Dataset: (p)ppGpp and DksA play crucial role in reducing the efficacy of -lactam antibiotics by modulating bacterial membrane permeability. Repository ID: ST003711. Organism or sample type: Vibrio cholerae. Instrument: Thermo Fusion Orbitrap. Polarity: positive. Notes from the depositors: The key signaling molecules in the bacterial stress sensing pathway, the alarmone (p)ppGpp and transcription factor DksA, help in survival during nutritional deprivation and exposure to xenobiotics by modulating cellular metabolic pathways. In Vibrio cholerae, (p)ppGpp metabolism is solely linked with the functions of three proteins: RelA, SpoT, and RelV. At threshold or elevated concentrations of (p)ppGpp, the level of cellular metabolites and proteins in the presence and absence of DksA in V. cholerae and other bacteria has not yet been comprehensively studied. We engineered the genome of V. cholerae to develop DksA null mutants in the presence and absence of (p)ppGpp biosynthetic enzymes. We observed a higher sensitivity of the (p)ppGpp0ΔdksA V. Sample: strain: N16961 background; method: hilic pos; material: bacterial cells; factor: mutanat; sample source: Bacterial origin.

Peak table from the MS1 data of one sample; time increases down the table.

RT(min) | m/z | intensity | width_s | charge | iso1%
2.47 | 322.8669 | 8.7e3 | 18 | - | -
2.47 | 200.0230 | 8.4e3 | 23 | - | -
2.47 | 738.5281 | 6.4e3 | 25 | - | -
2.47 | 248.1857 | 4.9e3 | 19 | - | -
2.49 | 140.0020 | 5.0e4 | 35 | - | -
2.49 | 302.2075 | 2.8e4 | 9 | - | -
2.49 | 165.0509 | 1.8e4 | 28 | - | -
2.49 | 802.7761 | 1.0e4 | 19 | - | -
2.49 | 587.8606 | 9.8e3 | 27 | - | -
2.49 | 282.1198 | 8.5e3 | 14 | - | -
2.49 | 721.5067 | 7.3e3 | 32 | - | -
2.49 | 844.6351 | 6.6e3 | 30 | - | -
2.52 | 473.2648 | 5.6e4 | 11 | 1 | 32
2.52 | 421.3174 | 3.9e4 | 9 | - | -
2.52 | 449.3487 | 3.3e4 | 9 | - | -
2.52 | 453.1674 | 3.2e4 | 12 | 1 | 29
2.52 | 222.9770 | 3.0e4 | 7 | - | -
2.52 | 234.9172 | 1.7e4 | 19 | - | -
2.52 | 247.1652 | 1.5e4 | 11 | - | -
2.52 | 296.9096 | 1.4e4 | 7 | - | -
2.52 | 215.1390 | 1.2e4 | 14 | - | -
2.52 | 297.0849 | 9.0e3 | 11 | - | -
2.52 | 499.3380 | 8.8e3 | 14 | - | -
2.52 | 398.2416 | 8.6e3 | 11 | - | -
2.52 | 110.0350 | 8.1e3 | 21 | - | -
2.52 | 410.8997 | 6.0e3 | 18 | - | -
2.55 | 175.9988 | 2.3e4 | 23 | - | -
2.55 | 862.5309 | 8.6e3 | 32 | - | -
2.55 | 826.6638 | 7.5e3 | 32 | - | -
2.55 | 884.4964 | 7.0e3 | 30 | - | -
2.55 | 184.0639 | 5.7e3 | 25 | - | -
2.55 | 273.0974 | 5.6e3 | 11 | - | -
2.55 | 664.4575 | 5.6e3 | 18 | - | -
2.55 | 124.0587 | 5.2e3 | 37 | - | -
2.55 | 532.6853 | 4.6e3 | 16 | - | -
2.58 | 415.2117 | 5.1e4 | 12 | 1 | 36
2.58 | 137.0654 | 1.8e4 | 12 | - | -
2.58 | 188.0917 | 1.3e4 | 12 | - | -
2.58 | 290.2328 | 9.5e3 | 14 | - | -
2.58 | 227.1754 | 8.1e3 | 25 | - | -
2.58 | 171.0958 | 6.4e3 | 19 | - | -
2.58 | 903.4286 | 6.2e3 | 28 | - | -
2.58 | 362.9739 | 6.0e3 | 25 | - | -
2.58 | 828.6610 | 5.7e3 | 11 | - | -
2.58 | 360.3627 | 5.3e3 | 7 | - | -
2.58 | 264.2535 | 4.7e3 | 28 | - | -
2.58 | 342.2388 | 4.7e3 | 12 | - | -
2.61 | 212.9575 | 5.9e4 | 23 | - | -
2.61 | 182.1037 | 4.6e4 | 23 | - | -
2.61 | 166.9508 | 3.9e4 | 7 | - | -
2.61 | 191.0485 | 2.2e4 | 7 | - | -
2.61 | 144.0656 | 1.0e4 | 11 | - | -
2.61 | 396.8001 | 9.0e3 | 25 | - | -
2.61 | 214.9557 | 8.9e3 | 21 | - | -
2.61 | 408.9025 | 8.7e3 | 19 | - | -
2.61 | 158.0964 | 6.1e3 | 73 | - | -
2.61 | 797.7456 | 5.6e3 | 32 | - | -
2.61 | 100.1122 | 5.0e3 | 34 | - | -
2.64 | 437.9980 | 3.3e4 | 27 | - | -
2.64 | 348.0915 | 2.9e4 | 28 | - | -
2.64 | 196.9836 | 2.0e4 | 21 | - | -
2.64 | 158.0125 | 1.5e4 | 34 | - | -
2.64 | 204.0282 | 1.2e4 | 25 | - | -
2.64 | 842.6378 | 1.1e4 | 32 | - | -
2.64 | 500.1041 | 1.0e4 | 23 | - | -
2.64 | 398.7968 | 8.1e3 | 19 | - | -
2.64 | 380.8256 | 8.0e3 | 19 | - | -
2.64 | 137.1399 | 7.1e3 | 18 | - | -
2.64 | 868.5225 | 7.0e3 | 30 | - | -
2.64 | 834.6489 | 6.7e3 | 30 | - | -
2.64 | 569.8892 | 6.5e3 | 21 | - | -
2.64 | 661.7928 | 6.0e3 | 23 | - | -
2.64 | 530.6880 | 5.6e3 | 18 | - | -
2.64 | 365.0625 | 5.5e3 | 18 | - | -
2.64 | 548.6593 | 5.4e3 | 11 | - | -
2.64 | 827.6244 | 5.1e3 | 18 | - | -
2.64 | 818.6751 | 5.1e3 | 23 | - | -
2.64 | 112.0758 | 4.5e3 | 18 | - | -
2.67 | 404.1426 | 7.0e4 | 23 | 1 | 14
2.67 | 114.0663 | 4.9e4 | 21 | - | -
2.67 | 272.1856 | 4.3e4 | 11 | 1 | 18
2.67 | 295.0663 | 3.4e4 | 21 | - | -
2.67 | 366.0637 | 2.0e4 | 27 | - | -
2.67 | 836.6461 | 1.7e4 | 35 | - | -
2.67 | 840.6404 | 1.5e4 | 35 | - | -
2.67 | 327.0937 | 1.4e4 | 7 | - | -
2.67 | 188.8252 | 1.4e4 | 35 | - | -
2.67 | 861.5698 | 1.4e4 | 32 | - | -
2.67 | 824.6666 | 1.2e4 | 32 | - | -
2.67 | 799.7428 | 1.2e4 | 32 | - | -
2.67 | 164.0567 | 8.1e3 | 23 | - | -
2.67 | 322.2589 | 7.7e3 | 55 | - | -
2.67 | 250.1913 | 7.5e3 | 7 | - | -
2.67 | 199.1077 | 7.5e3 | 32 | - | -
2.67 | 284.0990 | 7.3e3 | 23 | - | -
2.67 | 139.0525 | 7.0e3 | 19 | - | -
2.67 | 306.2639 | 6.6e3 | 28 | - | -
2.67 | 330.1045 | 6.0e3 | 28 | - | -
2.67 | 691.5106 | 5.9e3 | 23 | - | -
2.67 | 134.0635 | 5.6e3 | 34 | - | -
2.67 | 865.5646 | 5.3e3 | 19 | - | -
2.67 | 356.9654 | 5.1e3 | 12 | - | -
2.67 | 450.6106 | 4.6e3 | 27 | - | -
2.70 | 269.1015 | 3.4e4 | 27 | - | -
2.70 | 320.7167 | 3.0e4 | 34 | - | -
2.70 | 244.7870 | 2.3e4 | 34 | - | -
2.70 | 223.1077 | 1.7e4 | 9 | - | -
2.70 | 439.9953 | 1.5e4 | 27 | - | -
2.70 | 250.1047 | 1.1e4 | 18 | - | -
2.70 | 544.5119 | 1.0e4 | 23 | - | -
2.70 | 402.0215 | 1.0e4 | 21 | - | -
2.70 | 248.7815 | 9.2e3 | 32 | - | -
2.70 | 882.4994 | 8.5e3 | 32 | - | -
2.70 | 477.9515 | 8.3e3 | 23 | - | -
2.70 | 585.8633 | 7.8e3 | 25 | - | -
2.70 | 511.9307 | 7.5e3 | 21 | - | -
2.70 | 528.5378 | 7.1e3 | 25 | - | -
2.70 | 75.0999 | 6.2e3 | 30 | - | -
2.70 | 465.0171 | 6.1e3 | 11 | - | -
2.70 | 459.9800 | 5.9e3 | 23 | - | -
2.70 | 513.9281 | 5.8e3 | 16 | - | -
2.70 | 79.9899 | 5.5e3 | 34 | - | -
2.70 | 456.6026 | 5.3e3 | 25 | - | -
2.70 | 151.0965 | 5.3e3 | 48 | - | -
2.70 | 526.5405 | 5.2e3 | 18 | - | -
2.70 | 883.4602 | 4.8e3 | 19 | - | -
2.73 | 262.7580 | 4.3e4 | 34 | - | -
2.73 | 260.7609 | 4.3e4 | 34 | - | -
2.73 | 338.6881 | 2.7e4 | 32 | - | -
2.73 | 217.1546 | 2.1e4 | 7 | - | -
2.73 | 468.5819 | 1.8e4 | 32 | - | -
2.73 | 484.5559 | 1.3e4 | 28 | - | -
2.73 | 454.6052 | 1.0e4 | 32 | - | -
2.73 | 452.6079 | 9.7e3 | 23 | - | -
2.73 | 546.5092 | 8.8e3 | 23 | - | -
2.73 | 542.5146 | 8.7e3 | 25 | - | -
2.73 | 382.8228 | 8.3e3 | 19 | - | -
2.73 | 398.6441 | 8.1e3 | 28 | - | -
2.73 | 618.4444 | 7.3e3 | 18 | - | -
2.73 | 187.1078 | 6.6e3 | 28 | - | -
2.73 | 324.7115 | 6.6e3 | 30 | - | -
2.73 | 424.0214 | 5.2e3 | 23 | - | -
2.73 | 344.2657 | 5.1e3 | 12 | - | -
2.76 | 336.6907 | 3.9e4 | 32 | - | -
2.76 | 334.6934 | 2.8e4 | 32 | - | -
2.76 | 264.7554 | 2.2e4 | 32 | - | -
2.76 | 394.6494 | 2.1e4 | 32 | - | -
2.76 | 470.5792 | 2.0e4 | 32 | - | -
2.76 | 410.6233 | 2.0e4 | 27 | - | -
2.76 | 322.7140 | 2.0e4 | 30 | - | -
2.76 | 288.1918 | 2.0e4 | 18 | - | -
2.76 | 318.7195 | 1.8e4 | 35 | - | -
2.76 | 396.6466 | 1.7e4 | 34 | - | -
2.76 | 475.9540 | 1.6e4 | 25 | - | -
2.76 | 422.0241 | 1.4e4 | 25 | - | -
2.76 | 486.5533 | 1.3e4 | 28 | - | -
2.76 | 318.3157 | 1.3e4 | 7 | - | -
2.76 | 266.0885 | 1.3e4 | 28 | - | -
2.76 | 270.1082 | 1.2e4 | 25 | - | -
2.76 | 392.6521 | 1.1e4 | 28 | - | -
2.76 | 340.6856 | 1.0e4 | 27 | - | -
2.76 | 466.5847 | 9.5e3 | 25 | - | -
2.76 | 414.6180 | 9.3e3 | 28 | - | -
2.76 | 437.6423 | 8.6e3 | 12 | - | -
2.76 | 170.8544 | 8.4e3 | 35 | - | -
2.76 | 380.6725 | 7.7e3 | 25 | - | -
2.76 | 134.0271 | 7.7e3 | 9 | - | -
2.76 | 347.7358 | 7.6e3 | 23 | - | -
2.76 | 560.4857 | 7.6e3 | 25 | - | -
2.76 | 885.4574 | 7.2e3 | 27 | - | -
2.76 | 792.5957 | 7.1e3 | 23 | - | -
2.76 | 304.7427 | 6.7e3 | 27 | - | -
2.76 | 273.1810 | 5.9e3 | 7 | - | -
2.76 | 345.7386 | 5.7e3 | 23 | - | -
2.76 | 439.6400 | 5.1e3 | 11 | - | -
2.76 | 172.8514 | 4.8e3 | 30 | - | -
2.76 | 871.4807 | 4.7e3 | 12 | - | -
2.79 | 246.7840 | 2.2e4 | 34 | - | -
2.79 | 412.6207 | 1.9e4 | 27 | - | -
2.79 | 472.5766 | 1.1e4 | 27 | - | -
2.79 | 887.4545 | 1.0e4 | 28 | - | -
2.79 | 361.7124 | 9.9e3 | 25 | - | -
2.79 | 880.5021 | 8.9e3 | 30 | - | -
2.79 | 488.5507 | 8.5e3 | 27 | - | -
2.79 | 267.1339 | 7.9e3 | 11 | - | -
2.79 | 378.6754 | 7.3e3 | 23 | - | -
2.79 | 482.5586 | 6.9e3 | 21 | - | -
2.79 | 908.3838 | 6.6e3 | 32 | - | -
2.79 | 474.5740 | 6.5e3 | 18 | - | -
2.79 | 901.4314 | 6.4e3 | 27 | - | -
2.79 | 562.4831 | 5.2e3 | 19 | - | -
2.79 | 927.3162 | 5.2e3 | 11 | - | -
2.79 | 357.2402 | 4.9e3 | 28 | - | -
2.82 | 166.0724 | 7.1e4 | 23 | - | -
2.82 | 838.6432 | 2.0e4 | 35 | - | -
2.82 | 318.2024 | 1.5e4 | 16 | - | -
2.82 | 859.5727 | 1.4e4 | 35 | - | -
2.82 | 822.6691 | 1.3e4 | 34 | - | -
2.82 | 857.5754 | 1.1e4 | 30 | - | -
2.82 | 843.5984 | 1.1e4 | 34 | - | -
